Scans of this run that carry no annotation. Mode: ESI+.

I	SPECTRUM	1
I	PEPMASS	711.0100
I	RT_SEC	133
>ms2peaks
177.043:0.01; 265.121:0.01; 323.230:0.02; 355.088:0.04; 356.124:0.01
357.063:0.04; 367.244:0.01; 587.353:0.01; 591.399:0.01; 605.159:0.01
613.114:0.02; 647.442:0.01; 649.613:0.01; 664.966:0.02; 674.790:0.02
675.423:0.12; 676.508:0.04; 678.388:0.01; 679.362:0.03; 692.232:0.03
693.409:1.00; 694.433:0.31; 702.016:0.06

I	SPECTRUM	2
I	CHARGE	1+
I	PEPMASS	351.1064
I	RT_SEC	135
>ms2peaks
109.130:0.07; 121.086:0.10; 137.039:0.08; 167.127:0.07; 168.972:0.08
171.151:0.51; 192.045:0.12; 210.076:0.57; 211.093:0.30; 213.053:0.10
218.042:0.25; 249.247:0.06; 252.028:0.11; 253.190:0.06; 287.198:0.14
293.151:0.76; 297.204:0.06; 304.258:0.13; 305.326:0.39; 309.157:0.07
315.384:0.09; 316.280:0.07; 319.113:0.14; 321.233:0.10; 331.379:0.31
332.257:0.52; 333.285:1.00; 334.236:0.07

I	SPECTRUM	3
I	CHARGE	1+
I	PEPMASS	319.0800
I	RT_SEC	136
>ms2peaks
110.064:0.05; 157.089:0.04; 232.058:0.04; 256.096:0.05; 272.053:0.25
273.051:0.04; 289.060:0.19; 290.064:1.00; 291.065:0.21; 300.048:0.27
301.048:0.06

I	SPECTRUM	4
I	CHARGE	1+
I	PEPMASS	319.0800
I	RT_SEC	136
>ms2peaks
99.123:0.12; 123.055:0.06; 133.153:0.14; 142.845:0.08; 155.114:0.10
157.016:0.19; 168.974:0.08; 177.072:0.13; 199.136:0.12; 201.041:0.09
221.256:0.32; 223.159:0.08; 243.066:0.23; 261.251:0.07; 271.088:0.08
272.108:0.17; 273.145:0.17; 274.202:0.08; 277.253:0.07; 283.134:0.12
287.183:0.08; 290.185:0.13; 296.004:0.14; 299.225:0.13; 300.159:0.37
301.134:0.95; 302.113:1.00; 310.380:0.26

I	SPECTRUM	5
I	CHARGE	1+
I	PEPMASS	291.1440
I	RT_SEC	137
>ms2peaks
109.077:0.04; 120.960:0.11; 128.005:0.04; 136.997:0.03; 138.902:0.05
151.055:0.05; 165.128:0.11; 169.168:0.05; 178.079:0.06; 191.082:0.04
193.193:0.13; 194.096:0.13; 203.159:0.07; 213.118:0.98; 215.152:0.07
224.836:0.04; 228.177:0.07; 233.163:0.08; 235.118:0.11; 245.224:0.11
247.092:0.04; 248.977:0.26; 255.272:0.10; 259.059:1.00; 263.211:0.13
273.235:1.00; 274.121:0.52; 276.304:0.17

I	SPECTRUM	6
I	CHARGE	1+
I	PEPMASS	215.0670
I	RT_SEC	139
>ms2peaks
71.087:0.06; 83.045:0.18; 96.984:0.10; 101.021:0.23; 119.023:1.00
137.095:0.03; 165.011:0.11; 183.031:0.03; 185.123:0.03; 197.055:0.04

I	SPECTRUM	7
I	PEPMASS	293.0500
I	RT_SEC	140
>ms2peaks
160.007:0.11; 197.001:0.46; 215.026:1.00; 229.023:0.01; 242.989:0.16
261.002:0.98; 275.007:0.56

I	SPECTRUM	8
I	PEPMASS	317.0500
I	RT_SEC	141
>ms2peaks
94.975:0.04; 121.932:0.13; 173.110:0.06; 187.215:0.04; 188.081:0.04
189.055:0.06; 198.999:0.04; 229.182:0.04; 240.206:0.05; 242.144:0.05
253.132:0.06; 254.168:0.04; 256.062:0.04; 257.112:0.07; 270.223:0.08
271.026:0.61; 272.117:0.08; 274.985:0.05; 281.111:0.05; 282.033:0.06
283.982:0.18; 285.121:0.11; 288.116:0.04; 289.085:0.30; 298.137:0.38
299.095:1.00; 300.163:0.26; 301.166:0.09

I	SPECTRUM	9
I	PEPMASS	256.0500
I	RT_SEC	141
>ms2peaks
93.057:0.04; 94.072:0.11; 99.067:0.06; 107.106:0.04; 131.122:0.04
147.040:0.53; 148.016:0.52; 148.933:0.17; 149.841:0.07; 155.978:0.38
157.058:0.44; 158.047:0.55; 177.188:0.03; 183.027:0.04; 188.047:0.63
189.169:0.66; 190.071:0.66; 191.081:0.73; 192.223:0.09; 194.133:0.05
195.136:0.43; 196.075:0.22; 210.255:0.04; 211.265:0.03; 213.216:0.04
237.130:1.00; 238.107:0.80; 239.140:0.14

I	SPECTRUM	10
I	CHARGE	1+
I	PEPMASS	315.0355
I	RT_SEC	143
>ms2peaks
169.200:0.01; 171.058:0.02; 181.119:0.02; 183.126:0.02; 187.125:0.09
196.110:0.01; 198.995:0.01; 215.029:0.02; 219.036:0.10; 227.215:0.02
231.172:0.01; 237.120:0.02; 255.204:0.08; 264.935:0.02; 269.278:0.10
270.098:0.01; 271.194:0.02; 273.273:0.03; 279.209:0.03; 280.222:0.03
282.345:0.05; 283.013:1.00; 284.343:0.02; 287.120:0.20; 296.175:0.09
297.114:0.66; 298.149:0.15; 300.212:0.05

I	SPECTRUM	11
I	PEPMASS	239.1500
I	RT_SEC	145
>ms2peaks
89.062:0.27; 133.024:1.00; 151.044:0.10; 177.060:0.32; 193.194:0.01
195.121:0.09; 221.126:0.11

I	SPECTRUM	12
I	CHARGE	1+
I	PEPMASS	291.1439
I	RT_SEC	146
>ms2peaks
109.125:0.06; 117.110:0.02; 150.961:0.04; 157.037:0.06; 164.995:0.06
169.084:0.08; 175.189:0.05; 181.180:0.03; 188.031:0.05; 189.080:0.01
195.132:0.06; 213.129:0.20; 236.152:0.04; 244.066:0.02; 255.163:0.02
259.148:0.60; 273.243:0.22; 274.126:0.20; 276.208:0.03; 291.142:1.00

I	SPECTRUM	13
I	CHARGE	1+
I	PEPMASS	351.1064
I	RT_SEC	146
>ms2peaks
112.102:0.16; 115.908:0.17; 125.925:0.18; 136.055:0.20; 149.925:0.17
163.116:0.54; 164.122:0.30; 164.950:0.17; 171.119:0.82; 191.090:0.46
192.096:1.00; 193.102:0.50; 199.227:0.22; 210.128:0.69; 248.143:0.16
283.835:0.17; 304.307:0.16; 335.137:0.19

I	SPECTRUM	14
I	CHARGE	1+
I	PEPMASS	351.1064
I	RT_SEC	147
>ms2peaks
123.057:0.08; 133.073:0.05; 171.066:0.24; 179.065:0.10; 181.150:0.04
191.216:0.05; 192.022:0.07; 193.117:0.15; 210.021:1.00; 211.085:0.34
211.894:0.05; 213.061:0.09; 217.209:0.08; 219.161:0.08; 251.166:0.07
252.096:0.08; 253.157:0.17; 269.305:0.07; 278.324:0.09; 279.212:0.07
291.210:0.08; 293.166:0.32; 305.358:0.07; 315.253:0.08; 318.033:0.08
323.359:0.05; 333.289:0.76; 341.935:0.10

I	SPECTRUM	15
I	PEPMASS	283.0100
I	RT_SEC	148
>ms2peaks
89.023:0.52; 132.990:0.89; 151.054:0.01; 177.040:1.00; 195.066:0.25
207.122:0.01; 221.095:0.07; 223.038:0.01; 224.152:0.01; 225.173:0.03
237.169:0.02; 239.146:0.13; 265.169:0.15

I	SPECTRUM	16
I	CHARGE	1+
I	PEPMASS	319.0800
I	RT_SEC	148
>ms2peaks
100.914:0.22; 157.088:1.00; 195.100:0.22; 201.225:0.26; 203.172:0.25
236.090:0.24; 274.235:0.27; 281.300:0.30; 286.732:0.28

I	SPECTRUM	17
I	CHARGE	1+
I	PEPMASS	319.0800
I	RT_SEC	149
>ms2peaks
99.070:0.26; 109.138:0.12; 116.031:0.13; 125.060:0.11; 133.032:0.14
139.028:0.12; 141.028:0.11; 156.959:0.20; 157.909:0.22; 172.100:0.16
187.042:0.13; 199.165:0.14; 221.243:0.14; 222.016:0.23; 223.195:0.12
233.182:0.10; 237.110:0.16; 241.217:0.11; 243.053:0.26; 247.217:0.10
261.226:0.19; 272.295:0.11; 277.240:0.10; 282.292:0.45; 287.163:0.20
296.844:0.11; 301.227:1.00; 302.120:1.00

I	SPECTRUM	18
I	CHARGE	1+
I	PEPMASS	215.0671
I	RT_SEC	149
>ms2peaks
71.078:0.06; 97.002:0.12; 101.025:0.22; 119.011:1.00; 137.076:0.03
165.028:0.12; 183.025:0.04; 185.178:0.03; 197.080:0.05

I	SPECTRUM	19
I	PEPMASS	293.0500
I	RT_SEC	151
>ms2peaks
167.036:0.01; 196.992:0.43; 215.004:1.00; 229.083:0.01; 242.972:0.17
260.982:0.97; 274.321:0.03; 274.996:0.59

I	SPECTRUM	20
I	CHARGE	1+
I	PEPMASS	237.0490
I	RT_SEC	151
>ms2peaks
97.068:0.03; 98.900:0.01; 105.143:0.03; 109.122:0.05; 119.000:0.15
122.997:0.03; 124.917:0.03; 127.141:0.02; 151.095:0.03; 152.094:0.02
159.098:0.02; 169.064:0.01; 174.976:0.05; 177.098:0.09; 179.153:0.17
181.110:0.06; 191.208:0.07; 193.082:0.06; 200.866:0.05; 205.034:1.00
208.198:0.03; 209.155:0.06; 219.122:0.71; 220.217:0.15

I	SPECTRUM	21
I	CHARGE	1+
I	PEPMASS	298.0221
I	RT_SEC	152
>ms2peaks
109.111:0.04; 134.068:0.08; 136.091:0.05; 175.062:0.14; 180.050:0.04
183.075:0.05; 195.114:0.05; 198.168:0.04; 201.904:1.00; 208.916:0.09
210.058:0.09; 216.214:0.11; 220.093:0.04; 221.143:0.05; 226.127:0.07
237.253:0.04; 238.123:0.05; 239.169:0.16; 251.227:0.09; 252.165:0.07
253.186:0.05; 262.076:0.08; 263.105:0.26; 266.109:0.15; 279.202:0.22
280.199:0.81; 281.239:0.57; 286.070:0.04

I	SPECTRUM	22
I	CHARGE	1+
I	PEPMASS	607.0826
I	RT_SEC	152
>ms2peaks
123.042:0.08; 128.953:0.11; 181.082:0.08; 195.098:0.05; 211.095:0.07
255.121:0.05; 298.022:0.14; 309.121:0.06; 315.036:1.00; 315.858:0.04
400.372:0.04

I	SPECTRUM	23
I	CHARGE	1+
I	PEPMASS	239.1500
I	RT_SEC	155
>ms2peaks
89.033:0.25; 132.961:1.00; 150.987:0.09; 177.034:0.28; 179.023:0.01
181.026:0.01; 193.038:0.02; 195.050:0.08; 221.077:0.14

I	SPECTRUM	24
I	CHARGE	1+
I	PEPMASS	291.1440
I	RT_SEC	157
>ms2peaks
123.082:0.15; 127.170:0.04; 137.147:0.03; 153.151:0.02; 163.126:0.04
165.047:0.01; 175.115:0.01; 208.920:0.03; 213.180:0.11; 214.047:0.02
215.009:0.01; 230.159:0.02; 231.217:0.04; 247.134:0.05; 259.172:1.00
260.049:0.01; 264.793:0.02; 273.211:0.21; 274.212:0.07; 276.171:0.01

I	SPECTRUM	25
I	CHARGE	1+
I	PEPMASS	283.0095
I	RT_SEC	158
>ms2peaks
89.039:0.54; 105.040:0.02; 123.042:0.05; 125.060:0.02; 132.998:0.96
139.081:0.01; 161.099:0.02; 167.110:0.02; 169.061:0.03; 177.051:1.00
177.867:0.02; 179.038:0.02; 185.109:0.01; 191.164:0.02; 195.062:0.28
201.036:0.03; 205.120:0.01; 209.152:0.05; 221.240:0.10; 223.279:0.06
225.253:0.05; 237.245:0.05; 239.160:0.15; 241.179:0.03; 247.307:0.04
251.217:0.02; 265.117:0.48; 265.972:0.04

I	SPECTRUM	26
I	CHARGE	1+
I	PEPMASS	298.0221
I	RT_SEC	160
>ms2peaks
103.091:0.05; 120.981:0.06; 125.008:0.04; 134.001:0.09; 146.911:0.11
165.107:0.06; 175.117:0.05; 176.121:0.07; 195.101:0.05; 199.137:0.07
201.915:1.00; 202.895:0.08; 209.142:0.08; 210.091:0.08; 215.771:0.20
238.270:0.06; 240.068:0.04; 251.201:0.18; 252.144:0.04; 253.309:0.05
263.215:0.08; 265.314:0.05; 266.194:0.09; 268.061:0.05; 279.213:0.05
280.164:0.48; 281.176:0.85; 282.135:0.05

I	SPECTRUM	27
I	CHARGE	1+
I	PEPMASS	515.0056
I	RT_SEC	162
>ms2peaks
104.992:0.33; 186.995:1.00; 268.998:0.51

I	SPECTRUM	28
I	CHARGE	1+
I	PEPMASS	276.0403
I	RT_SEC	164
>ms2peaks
123.066:0.02; 141.985:0.01; 159.995:0.03; 175.015:0.01; 182.983:0.01
230.115:0.13; 232.096:0.01; 257.103:0.14; 258.108:0.07; 261.097:0.03
276.041:1.00

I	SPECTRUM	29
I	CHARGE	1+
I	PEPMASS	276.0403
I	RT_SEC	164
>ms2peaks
79.086:0.01; 139.138:0.01; 143.098:0.02; 154.082:0.02; 164.047:0.01
181.120:0.02; 182.989:0.06; 187.015:0.02; 213.108:0.01; 216.160:0.03
229.109:0.02; 230.166:0.27; 231.279:0.01; 233.933:0.03; 240.042:0.01
241.187:0.08; 257.318:0.11; 258.171:1.00; 259.221:0.23; 261.216:0.10

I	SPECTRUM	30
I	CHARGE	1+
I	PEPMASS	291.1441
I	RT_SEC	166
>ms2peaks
110.120:0.13; 122.991:0.48; 125.115:0.06; 136.976:0.61; 153.108:0.05
158.167:0.14; 170.042:0.09; 187.028:0.21; 203.048:0.08; 205.149:0.19
209.073:0.18; 216.122:0.09; 228.249:0.19; 231.139:0.12; 233.293:0.06
259.162:1.00; 261.256:0.11; 263.185:0.05; 273.160:0.11; 274.191:0.42
275.194:0.06

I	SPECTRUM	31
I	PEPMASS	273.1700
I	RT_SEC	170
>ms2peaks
85.041:0.03; 106.991:0.03; 128.019:0.05; 133.098:0.67; 134.116:0.04
146.921:0.04; 149.086:0.06; 159.189:0.03; 171.039:0.05; 175.029:0.05
191.038:0.22; 198.015:0.07; 199.136:0.04; 201.172:0.06; 213.123:0.18
214.117:0.03; 215.101:0.04; 217.256:0.04; 226.219:0.05; 227.214:0.49
231.064:0.12; 237.157:0.10; 241.183:0.14; 242.786:0.04; 245.090:0.07
254.277:0.07; 255.194:1.00; 256.110:0.42

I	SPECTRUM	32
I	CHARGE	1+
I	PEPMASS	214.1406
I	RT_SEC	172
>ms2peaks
74.922:0.14; 88.042:0.17; 99.004:0.16; 121.015:0.08; 123.003:0.30
126.107:0.06; 135.020:0.03; 136.042:0.12; 138.037:0.10; 141.010:0.32
150.145:0.09; 152.145:0.04; 155.884:0.19; 158.032:0.76; 173.020:0.07
182.015:0.20; 186.043:0.15; 188.916:0.06; 196.091:0.65; 197.096:1.00
200.089:0.09

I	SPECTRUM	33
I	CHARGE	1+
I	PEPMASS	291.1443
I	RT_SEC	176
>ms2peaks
123.019:0.05; 149.041:0.08; 156.937:0.03; 161.134:0.04; 163.182:0.05
165.185:0.04; 179.076:0.04; 185.143:0.04; 197.067:0.03; 203.012:0.06
205.098:0.05; 212.990:0.06; 215.080:0.07; 217.224:0.04; 227.179:0.05
228.207:0.13; 229.187:0.04; 231.118:0.19; 233.088:0.14; 245.166:0.18
247.164:0.06; 249.111:0.09; 255.145:0.10; 259.115:0.18; 263.097:0.03
271.807:0.04; 273.099:1.00; 274.089:0.87

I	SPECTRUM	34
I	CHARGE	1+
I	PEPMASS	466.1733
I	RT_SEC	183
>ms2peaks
102.054:1.00; 103.058:0.05; 124.045:0.03; 168.848:0.02; 193.175:0.02
252.726:0.03; 265.780:0.03; 286.025:0.96; 287.029:0.62; 318.052:0.76
319.055:0.51; 320.984:0.03; 331.128:0.04; 332.133:0.05; 346.083:0.17
347.087:0.14; 364.094:0.08; 365.099:0.07; 374.739:0.03; 378.186:0.03
388.198:0.04; 433.115:0.07; 434.151:0.07

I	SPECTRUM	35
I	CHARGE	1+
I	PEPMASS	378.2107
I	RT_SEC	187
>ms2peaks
97.052:0.16; 98.982:0.14; 111.042:0.16; 113.082:0.17; 115.060:0.22
123.007:0.17; 124.105:0.07; 127.010:0.08; 138.983:0.07; 141.117:0.08
156.878:0.22; 165.037:0.08; 169.060:0.08; 248.156:0.17; 264.997:0.07
280.151:0.08; 297.119:0.06; 301.153:0.09; 318.161:0.15; 319.157:0.06
329.373:0.06; 332.176:0.10; 333.294:0.14; 343.207:0.37; 346.291:0.13
360.174:1.00; 361.237:0.55; 378.210:0.17

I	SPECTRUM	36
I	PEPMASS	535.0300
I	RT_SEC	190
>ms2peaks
104.107:0.02; 142.068:0.02; 144.084:0.08; 146.981:0.01; 188.074:0.75
255.120:0.01; 276.931:0.02; 293.957:0.26; 301.980:0.29; 302.987:0.16
313.979:0.02; 347.967:0.34; 348.975:1.00; 349.983:0.10; 351.250:0.02
420.027:0.01; 463.999:0.02; 475.241:0.06; 476.248:0.01; 489.029:0.04
491.045:0.02; 491.991:0.02; 535.034:0.78

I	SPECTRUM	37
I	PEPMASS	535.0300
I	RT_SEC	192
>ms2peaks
188.026:1.00; 255.242:0.07; 302.083:0.25; 303.111:0.11; 313.166:0.14
329.169:0.11; 347.995:0.93; 350.113:0.08; 372.386:0.08; 397.360:0.22
403.315:0.19; 420.121:0.09; 435.238:0.08; 437.038:0.09; 445.293:0.10
447.328:0.09; 459.334:0.09; 461.353:0.14; 464.123:0.15; 473.400:0.09
474.375:0.12; 475.246:0.74; 476.365:0.23; 477.274:0.14; 489.061:0.25
491.085:0.21; 517.377:0.89; 518.341:0.17

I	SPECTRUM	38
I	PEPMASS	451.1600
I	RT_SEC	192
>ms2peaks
117.010:0.01; 135.020:0.01; 165.031:0.08; 175.015:0.02; 231.077:0.04
313.120:0.02; 321.028:0.02; 331.129:0.54; 339.038:0.09; 369.182:0.05
377.090:0.25; 387.192:0.59; 395.100:1.00; 433.153:0.49; 451.162:0.80

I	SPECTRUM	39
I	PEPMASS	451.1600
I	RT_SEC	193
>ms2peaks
331.238:0.05; 339.168:0.01; 377.158:0.02; 386.287:0.01; 387.187:0.50
391.164:0.04; 393.173:0.01; 395.098:1.00; 405.225:0.01; 415.285:0.02
433.161:0.50; 434.199:0.01

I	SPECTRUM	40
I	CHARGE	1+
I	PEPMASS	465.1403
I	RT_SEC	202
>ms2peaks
102.055:0.30; 117.010:0.05; 147.020:0.02; 149.036:0.02; 175.015:0.03
179.046:0.02; 181.026:0.05; 227.046:0.01; 231.077:0.03; 275.067:0.02
283.108:0.02; 286.026:0.43; 313.119:0.05; 314.057:0.01; 318.052:0.36
321.028:0.06; 331.129:0.97; 346.083:0.10; 347.081:0.02; 364.094:0.04
369.181:0.16; 377.090:0.41; 387.192:0.59; 409.116:0.13; 433.153:1.00
447.167:0.05

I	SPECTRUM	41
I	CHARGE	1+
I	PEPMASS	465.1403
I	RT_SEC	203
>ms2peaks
318.027:0.01; 331.073:0.05; 346.021:0.07; 364.040:0.02; 377.025:0.03
386.184:0.01; 387.156:0.62; 405.117:0.02; 409.054:0.33; 433.120:1.00
446.353:0.01; 447.240:0.03

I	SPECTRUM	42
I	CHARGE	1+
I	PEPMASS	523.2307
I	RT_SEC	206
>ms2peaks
267.145:0.05; 323.212:0.04; 333.209:0.04; 339.275:0.04; 347.214:0.03
351.096:0.05; 361.141:0.03; 365.205:0.04; 385.266:0.03; 391.207:0.04
393.238:0.12; 405.248:0.05; 419.082:0.03; 421.338:0.03; 423.225:0.04
425.161:0.10; 433.334:0.05; 435.150:0.13; 449.262:0.04; 463.247:0.30
465.160:1.00; 477.371:0.03; 479.193:0.06; 487.275:0.07; 493.111:0.05
505.358:0.43; 506.389:0.03; 514.306:0.07

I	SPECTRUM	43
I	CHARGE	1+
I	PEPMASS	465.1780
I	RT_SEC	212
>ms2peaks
331.089:0.04; 369.214:0.01; 377.083:0.03; 387.172:0.62; 409.058:0.30
433.121:1.00; 447.201:0.02

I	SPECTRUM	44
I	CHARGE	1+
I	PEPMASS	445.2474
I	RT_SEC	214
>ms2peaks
122.977:0.05; 235.138:0.06; 237.117:0.05; 253.017:0.07; 254.996:0.05
267.062:0.05; 269.114:0.05; 271.127:0.23; 307.246:0.05; 313.088:0.17
315.083:0.06; 325.183:0.06; 341.104:0.06; 357.094:0.08; 371.096:0.09
385.067:0.24; 387.126:0.15; 399.233:0.14; 400.285:0.08; 401.240:0.06
409.301:0.21; 410.222:0.09; 413.260:0.08; 426.522:0.17; 427.237:1.00
428.303:0.78; 429.040:0.27; 436.829:0.11

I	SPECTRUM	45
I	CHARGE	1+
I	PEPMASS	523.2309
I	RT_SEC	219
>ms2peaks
255.313:0.03; 307.125:0.02; 335.417:0.02; 337.369:0.03; 347.218:0.03
351.133:0.02; 375.211:0.02; 381.208:0.02; 393.153:0.03; 403.221:0.03
405.170:0.02; 408.739:0.02; 419.168:0.03; 421.290:0.03; 425.126:0.04
433.182:0.03; 435.278:0.06; 449.352:0.02; 460.173:0.02; 461.345:0.04
463.113:0.16; 465.140:1.00; 479.313:0.04; 481.214:0.03; 487.233:0.03
505.268:0.29; 506.115:0.07; 514.523:0.07

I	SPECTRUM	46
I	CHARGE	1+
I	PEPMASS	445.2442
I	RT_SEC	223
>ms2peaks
181.103:0.04; 239.194:0.04; 245.115:0.04; 265.184:0.05; 267.274:0.04
271.171:0.39; 287.308:0.05; 301.209:0.06; 325.297:0.05; 329.253:0.08
353.393:0.05; 357.206:0.13; 371.207:0.04; 382.239:0.03; 383.403:0.05
385.058:0.17; 386.115:0.05; 387.149:0.08; 389.311:0.04; 398.441:0.04
399.324:0.12; 401.256:0.05; 409.407:0.13; 411.477:0.04; 413.328:0.04
427.289:1.00; 428.329:0.58; 429.113:0.27

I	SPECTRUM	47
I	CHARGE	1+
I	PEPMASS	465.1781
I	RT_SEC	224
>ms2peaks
331.129:0.05; 369.194:0.01; 377.086:0.03; 387.166:0.64; 408.458:0.01
409.106:0.30; 433.135:1.00; 447.213:0.01

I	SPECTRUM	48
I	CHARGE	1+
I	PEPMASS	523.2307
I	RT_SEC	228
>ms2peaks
122.978:0.02; 253.200:0.02; 278.209:0.02; 279.136:0.02; 335.287:0.04
337.309:0.03; 351.283:0.02; 363.325:0.02; 365.124:0.03; 403.299:0.02
409.375:0.02; 421.247:0.02; 435.315:0.04; 441.233:0.02; 449.186:0.02
451.332:0.03; 458.986:0.07; 463.219:0.10; 464.560:0.04; 465.232:1.00
466.188:0.02; 479.196:0.02; 487.318:0.05; 488.306:0.02; 504.492:0.13
505.382:0.28; 506.382:0.04; 514.876:0.10

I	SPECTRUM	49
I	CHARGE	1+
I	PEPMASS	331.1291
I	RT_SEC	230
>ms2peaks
83.079:0.08; 101.074:0.03; 174.995:0.56; 177.132:0.01; 180.963:0.09
185.059:0.01; 227.048:0.08; 231.054:0.38; 232.014:0.01; 243.231:0.01
245.210:0.01; 252.950:0.11; 255.026:0.07; 257.177:0.01; 267.312:0.01
269.210:0.01; 271.059:0.07; 273.246:0.02; 275.082:1.00; 283.151:0.02
285.214:0.02; 289.131:0.01; 295.190:0.02; 301.180:0.01; 303.258:0.01
312.250:0.03; 313.271:0.17; 314.234:0.04

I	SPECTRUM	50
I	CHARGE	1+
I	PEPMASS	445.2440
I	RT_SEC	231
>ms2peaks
156.953:0.06; 182.981:0.05; 223.161:0.06; 243.234:0.05; 253.043:0.08
255.022:0.07; 271.130:0.67; 279.157:0.05; 301.115:0.05; 313.155:0.09
315.165:0.05; 325.280:0.06; 329.207:0.06; 345.236:0.06; 363.255:0.05
371.122:0.09; 385.162:0.26; 387.093:0.20; 389.185:0.05; 398.332:0.05
399.282:0.26; 400.775:0.08; 409.280:0.22; 410.214:0.07; 427.184:1.00
428.292:0.43; 429.121:0.26; 436.840:0.08

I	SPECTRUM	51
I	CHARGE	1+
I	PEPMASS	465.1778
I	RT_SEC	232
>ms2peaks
331.112:0.05; 377.078:0.03; 387.172:0.64; 409.085:0.38; 433.148:1.00
447.256:0.01

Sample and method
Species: Homo sapiens
MS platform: LTQ Velos ETD
Preparation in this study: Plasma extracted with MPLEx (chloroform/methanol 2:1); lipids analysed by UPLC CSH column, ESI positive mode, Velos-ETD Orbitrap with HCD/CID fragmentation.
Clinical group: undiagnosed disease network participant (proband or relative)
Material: blood plasma
Method: LC-MS/MS lipidomics, positive mode
Title: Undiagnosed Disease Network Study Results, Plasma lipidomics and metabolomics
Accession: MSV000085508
